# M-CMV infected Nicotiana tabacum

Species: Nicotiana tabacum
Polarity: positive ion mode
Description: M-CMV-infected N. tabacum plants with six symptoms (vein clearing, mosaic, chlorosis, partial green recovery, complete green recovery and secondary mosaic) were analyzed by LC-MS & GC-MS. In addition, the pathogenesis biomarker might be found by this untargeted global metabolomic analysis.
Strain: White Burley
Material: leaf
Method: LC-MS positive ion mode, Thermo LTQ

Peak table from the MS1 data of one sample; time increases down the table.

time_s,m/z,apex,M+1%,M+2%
341,872.7,1.8e4,-,-
342,762.2,4.5e4,-,-
342,349.5,3.0e4,-,-
342,350.5,1.6e4,-,-
342,785.8,1.4e4,-,-
342,300.4,3.2e4,-,-
342,777.7,1.5e4,-,-
342,322.4,1.5e4,-,-
342,381.4,1.5e4,-,-
342,944.3,1.5e4,-,-
343,971.2,2.4e4,56,-
343,893.6,1.5e4,-,-
343,889.9,1.5e4,-,-
343,601.5,7.2e4,31,-
343,829.8,5.7e4,46,-
343,600.6,3.0e4,-,-
343,826.7,2.9e4,-,-
343,951.9,1.8e4,-,-
343,644.6,1.5e4,-,-
344,311.4,6.4e4,24,24
344,832.2,6.2e4,69,-
344,686.3,5.4e4,40,-
344,834.2,4.6e4,-,-
344,317.4,4.5e4,27,-
344,278.6,4.5e4,-,-
344,290.4,4.0e4,20,-
344,334.2,3.4e4,-,-
344,272.3,2.6e4,-,-
344,200.2,2.5e4,-,-
344,567.8,2.4e4,-,-
344,825.6,1.9e4,-,-
344,568.9,1.8e4,-,-
344,971.7,1.7e4,-,-
344,669.7,1.5e4,-,-
344,233.3,1.5e4,-,-
344,612.5,1.5e4,-,-
344,305.4,6.2e4,-,-
344,357.5,4.2e4,21,16
344,352.0,3.2e4,-,-
344,918.6,1.4e4,-,-
344,969.9,2.1e4,-,-
345,975.8,5.2e4,54,-
345,788.4,5.1e4,-,-
345,828.8,3.3e4,-,-
345,925.8,2.1e4,-,-
345,688.2,1.4e4,62,-
345,976.8,2.2e4,-,-
345,970.3,2.1e4,-,-
345,964.7,1.7e4,-,-
345,963.7,1.4e4,-,-
345,870.9,1.4e4,-,-
346,834.7,5.6e4,-,-
346,299.1,4.4e4,-,-
346,887.3,3.9e4,-,-
346,785.8,2.8e4,-,-
346,949.5,2.3e4,89,-
346,885.4,2.2e4,-,-
346,952.3,1.9e4,-,-
346,771.9,1.6e4,61,-
346,996.1,1.5e4,-,-
346,709.2,1.4e4,71,-
346,943.7,1.3e4,-,-
346,989.6,1.3e4,-,-
346,880.9,6.2e4,-,-
346,901.9,5.5e4,-,-
346,421.3,4.9e4,37,-
346,649.8,4.8e4,-,-
346,695.6,3.2e4,-,-
346,295.2,2.7e4,-,-
346,953.4,2.7e4,-,-
346,980.2,2.5e4,-,-
346,771.5,2.3e4,40,-
346,949.9,2.1e4,-,-
346,614.5,2.0e4,-,-
346,947.9,2.0e4,-,-
346,916.6,2.0e4,-,-
346,998.0,1.9e4,-,-
346,891.7,1.7e4,-,-
346,647.9,1.7e4,-,-
346,800.8,1.5e4,-,-
346,803.8,1.5e4,-,-
346,891.0,1.4e4,-,-
346,615.6,1.3e4,-,-
347,648.5,6.4e4,-,-
347,697.3,5.4e4,-,-
347,703.8,5.1e4,-,-
347,910.7,5.0e4,-,-
347,913.5,3.4e4,62,-
347,954.7,3.3e4,-,-
347,999.7,3.1e4,-,-
347,122.2,2.9e4,-,-
347,705.9,2.7e4,49,-
347,677.7,2.5e4,-,-
347,680.0,2.3e4,-,-
347,821.8,2.3e4,-,-
347,985.9,2.3e4,-,-
347,631.0,2.1e4,52,-
347,980.6,2.0e4,-,-
347,847.9,2.0e4,-,-
347,991.6,1.9e4,-,-
